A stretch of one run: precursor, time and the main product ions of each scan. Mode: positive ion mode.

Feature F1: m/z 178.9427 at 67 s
97.9938:7 98.9928:6 99.9890:14 101.0032:100 103.0004:7 107.0010:6 108.9920:7 116.0036:7 117.0016:7 125.0059:7 126.0133:7 134.9572:10 137.0041:7 138.0026:7 139.0060:9 140.0096:22 140.9950:7 147.0074:15 158.9588:6 159.0025:7 162.9754:6 176.9788:8

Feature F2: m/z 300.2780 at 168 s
132.1034:4 136.0377:4 140.1433:8 146.0613:4 162.9773:5 180.9854:4 205.0490:4 205.1173:4 220.1001:6 222.0234:4 225.0633:8 235.1653:7 239.1586:4 239.2376:5 240.9872:4 243.1346:4 257.2477:8 258.9789:4 262.1227:4 262.2064:4 263.7325:4 300.2784:100

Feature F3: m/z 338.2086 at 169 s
101.9426:8 145.0171:8 150.0552:7 164.0771:8 168.0723:13 171.0655:8 196.1118:8 226.1037:13 231.1126:9 232.1495:10 253.2350:8 279.2251:9 286.1280:19 290.0084:8 290.1677:8 292.2113:8 293.1133:8 293.1507:9 300.2816:14 300.7778:13 306.0981:8 338.2072:100

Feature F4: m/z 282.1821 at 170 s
50.9265:5 95.0900:6 114.0544:5 152.1466:5 156.1548:6 157.0984:5 162.0567:6 170.1559:5 191.0767:5 192.1728:5 201.1868:6 205.1271:14 211.1035:5 212.1709:10 227.0788:6 230.0354:5 233.0049:5 237.1685:5 238.1101:5 241.2053:5 279.0587:5 282.1812:100

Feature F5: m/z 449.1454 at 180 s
152.0728:8 166.0856:20 193.0025:7 213.1236:7 278.1405:15 292.9367:7 295.0448:8 313.1383:9 342.2369:8 357.1694:7 363.0778:7 373.1737:10 390.9199:11 398.2267:8 403.1847:7 408.9697:7 413.1657:15 422.3173:8 429.2426:8 433.1465:12 447.2941:40 449.1452:100

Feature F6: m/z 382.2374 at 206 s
119.0898:5 153.8450:5 155.1458:5 156.9974:5 235.1098:4 250.9687:5 254.1778:4 275.2090:5 282.9761:4 287.1681:5 291.2075:5 305.1333:4 313.1758:4 318.2390:19 321.1787:5 329.1931:5 341.2419:5 348.3604:5 363.2198:4 367.2108:5 380.2734:5 382.2390:100

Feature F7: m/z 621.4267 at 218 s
311.2194:8 312.2224:4 315.1917:38 316.1978:7 333.2006:100 334.2023:20 335.2132:4 477.2574:3 565.4268:4 621.4314:5

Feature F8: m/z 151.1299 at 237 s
97.0316:23 99.9000:27 110.0125:27 120.0793:16 121.0257:20 121.0821:36 134.1006:37 134.9456:22 135.1060:100 136.1127:23 151.1295:52

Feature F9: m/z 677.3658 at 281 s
219.9731:7 220.0882:6 225.0984:7 323.1336:7 340.2044:6 347.1046:7 356.8723:6 365.1161:6 387.2977:6 476.8954:6 480.1463:6 499.8747:6 515.3173:13 516.3276:11 520.8490:10 524.9023:7 533.7177:7 569.2718:6 584.0673:8 593.8441:6 629.9221:6 677.3723:100

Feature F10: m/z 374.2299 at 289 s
89.9769:8 100.0655:6 121.0625:6 124.1008:6 127.1104:6 135.0804:6 149.0813:9 163.0963:10 164.1070:100 165.1151:11 190.0862:10 238.0732:6 254.9791:6 313.1837:6 319.2437:6 336.8552:6 346.2391:48 347.2468:15 348.2464:10 357.1392:6 359.1874:8 374.2355:27

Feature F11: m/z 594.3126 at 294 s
194.9096:6 210.0408:6 222.9603:6 223.1326:7 295.1869:6 300.9942:6 341.0598:7 361.2299:7 377.1192:6 396.2123:10 408.2015:8 423.1190:6 526.3263:100 527.3245:23 528.3182:7 530.3539:8 542.7917:7 548.3053:10 551.2275:6 551.3162:6 574.3428:8 591.3159:7

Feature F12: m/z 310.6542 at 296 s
121.0657:100 122.0679:19 154.0528:19 169.0614:17 169.1133:17 193.0609:17 207.1096:18 216.8559:21 238.1185:19 240.0980:47 246.1703:26 258.1129:52 261.2395:19 271.1836:20 272.1511:40 281.1566:92 281.2124:22 289.1477:19 290.1578:59 301.6825:25 308.2731:24 309.0945:17

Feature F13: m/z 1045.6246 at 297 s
268.9616:6 270.9785:7 357.2327:8 360.1597:8 504.8719:6 525.7899:7 526.3237:17 527.3231:5 528.3245:10 538.3315:13 542.2995:100 542.4120:7 542.7902:8 543.3030:66 544.3046:10 545.3007:8 546.2996:5 548.2984:6 719.0767:6 830.1440:6 881.1810:6

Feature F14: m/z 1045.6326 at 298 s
354.9688:6 378.1665:6 396.2198:6 475.8569:6 523.7946:5 526.3296:20 527.3323:10 528.3149:7 538.3238:6 542.2211:5 542.2990:100 543.1639:6 543.2981:27 544.2946:14 545.2968:10 546.3101:7 548.3068:6 560.4150:5 683.2947:6 771.2041:7 865.4731:5 868.3141:6

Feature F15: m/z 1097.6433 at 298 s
197.1153:8 422.2228:9 520.1628:9 526.3237:100 527.1784:9 527.3264:38 528.3423:22 537.8060:8 541.8274:8 546.2682:8 546.3008:8 548.3024:8 588.3017:8 594.3080:36 596.2405:8 660.0319:9 715.0981:9 985.1809:10 1051.6964:10 1057.2264:10 1085.1659:10 1097.6338:9

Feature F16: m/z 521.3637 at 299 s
140.0899:14 164.1080:100 165.1068:17 190.0858:22 238.1035:14 240.1042:16 258.1182:20 271.1000:14 273.2696:15 288.2118:17 293.1674:14 331.1826:17 337.2133:16 346.2367:28 350.2148:24 374.2321:59 378.1796:14 390.2365:17 434.1921:15 441.2450:15 463.7659:14 487.3192:14

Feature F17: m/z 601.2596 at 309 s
198.9626:2 270.9808:8 271.0201:2 286.9715:2 292.2315:2 300.0741:2 307.2676:2 334.1899:2 345.0233:2 369.0024:2 393.2819:2 430.9285:2 462.9939:2 480.0660:2 504.3396:2 516.3075:3 520.8197:2 558.2477:2 563.2241:2 581.3132:2 599.3583:2 601.2614:100

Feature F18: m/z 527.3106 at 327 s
164.1049:6 179.1410:8 186.0897:12 208.9935:6 214.0889:7 220.9398:8 223.1307:30 224.1361:5 254.0815:9 304.8956:5 325.9438:6 396.2159:10 407.1292:6 414.2242:45 415.2329:17 417.6736:6 427.2542:6 441.8600:8 462.1568:8 486.2552:9 525.2773:6 527.3080:100

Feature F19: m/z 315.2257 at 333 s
121.0675:19 159.0399:9 164.1110:9 178.9239:8 188.0534:8 196.1003:15 208.1001:9 213.1150:9 228.1210:8 231.1236:8 240.1259:9 246.1344:14 248.9452:9 272.1378:15 281.1449:47 281.2194:11 282.2024:8 285.1073:9 290.1520:100 310.1392:15 313.2195:25 315.2237:50

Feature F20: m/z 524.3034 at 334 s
164.1061:11 179.1409:8 186.0899:79 190.0861:12 223.1308:91 224.1360:11 232.0953:9 233.1970:4 241.1173:4 269.1013:6 361.1511:5 374.2289:10 375.2316:6 380.2090:4 396.2133:22 396.2629:7 397.2138:5 414.2254:100 415.2255:23 438.7169:5 491.3445:5 507.4871:5

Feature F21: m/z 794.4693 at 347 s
159.1149:2 194.9742:2 317.1500:2 331.2917:1 341.3061:1 342.9473:2 494.2753:3 495.6969:2 523.3526:1 543.3171:4 543.3794:2 544.3080:1 544.4465:2 545.1802:2 625.3546:2 687.2776:2 697.4203:2 722.4130:8 723.4084:2 728.7271:2 791.2982:2 794.4672:100

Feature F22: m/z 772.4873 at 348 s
170.1183:14 180.1019:13 198.1102:20 207.1309:7 234.1493:8 271.1676:9 293.1787:9 311.1979:19 352.2088:12 367.2202:18 368.2330:8 393.2634:8 408.2093:7 430.9196:8 450.2697:7 480.3035:8 562.3518:10 564.3539:12 591.8467:8 659.3946:7 702.8919:8 772.4863:100

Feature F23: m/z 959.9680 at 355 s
107.9682:12 226.9507:10 228.9541:11 241.1906:10 249.1493:9 314.2237:11 327.8936:10 531.3071:12 539.4131:12 613.3446:9 708.7916:11 712.3022:10 753.7293:10 801.9569:9 839.5312:9 880.6971:13 886.9606:10 911.0109:11 931.1953:9 957.5294:100 958.4288:10 959.9610:26

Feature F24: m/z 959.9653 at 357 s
135.0025:9 226.9476:8 284.1942:9 421.2755:10 442.3201:8 465.1512:9 536.8792:9 565.2765:9 567.2933:8 643.2374:9 773.4424:8 835.4114:8 837.4281:10 847.7245:8 860.7200:9 863.6876:9 870.4948:8 883.2668:13 907.3272:12 913.5642:8 957.5304:100 959.9622:17

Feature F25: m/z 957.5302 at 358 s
190.0032:7 196.9821:8 372.1554:8 377.9151:7 480.9389:8 490.2679:10 494.0857:7 535.8278:10 613.8115:9 646.7427:8 674.4087:8 684.4689:8 784.7246:7 812.0829:7 883.2062:7 889.8723:7 890.5884:7 908.4287:7 915.8853:8 954.4301:8 954.6821:10 957.5270:100

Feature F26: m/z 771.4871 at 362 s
204.0563:3 208.1490:3 226.9479:5 283.1123:4 293.0495:3 294.9324:6 328.9177:3 397.2710:4 436.2331:3 473.9243:4 478.9006:5 483.1680:3 498.8944:3 572.4659:3 617.8121:3 647.2811:3 722.6301:3 732.4877:4 767.5161:6 768.5309:3 768.9021:3 771.4866:100

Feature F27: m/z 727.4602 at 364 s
132.9900:4 243.1257:4 248.2052:4 259.0786:3 288.9195:4 311.2231:4 311.2617:3 368.2407:4 387.9564:4 389.1838:4 433.8140:3 441.2503:3 469.2771:3 471.2171:4 473.8335:3 531.3305:4 605.7957:3 665.2388:3 684.9500:3 687.2376:3 716.8499:3 727.4576:100

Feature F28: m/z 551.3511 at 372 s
106.0489:2 139.1379:3 164.1094:2 183.1073:3 185.0143:3 199.1042:3 200.1125:2 213.0120:3 244.1335:3 262.0991:3 271.0738:2 275.1209:2 287.1276:2 343.9238:2 411.8022:2 465.2375:4 479.2479:3 484.7162:3 504.8323:2 531.3740:6 548.4056:2 551.3555:100

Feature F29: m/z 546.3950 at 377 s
147.0891:7 177.1115:17 211.1254:7 218.0857:8 247.2092:7 265.1714:7 266.9627:7 275.7188:7 291.2310:9 315.1740:9 359.2173:9 403.2283:29 404.2393:10 418.7353:7 432.8691:7 442.2581:20 443.2560:11 486.2247:8 529.3729:90 530.3820:28 531.3887:9 546.4022:100

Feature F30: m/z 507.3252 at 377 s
134.0209:5 149.1299:5 155.0697:9 156.0746:9 186.0823:4 192.1034:8 259.1141:5 268.9949:4 279.1684:4 288.9432:5 297.1735:6 306.9236:4 325.0531:5 371.1738:4 381.1880:5 417.9337:5 457.2175:4 478.1864:5 478.2169:4 505.3137:6 505.8141:5 507.3300:100

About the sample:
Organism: Cyanobacteria
Instrument: maXis
Study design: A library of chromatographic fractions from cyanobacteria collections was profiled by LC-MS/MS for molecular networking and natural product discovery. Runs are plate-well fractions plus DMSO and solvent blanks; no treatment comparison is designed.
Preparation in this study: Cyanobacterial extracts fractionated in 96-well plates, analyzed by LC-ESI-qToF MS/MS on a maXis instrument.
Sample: method: LC-ESI-qToF MS/MS, maXis
Study: Cyanobacteria
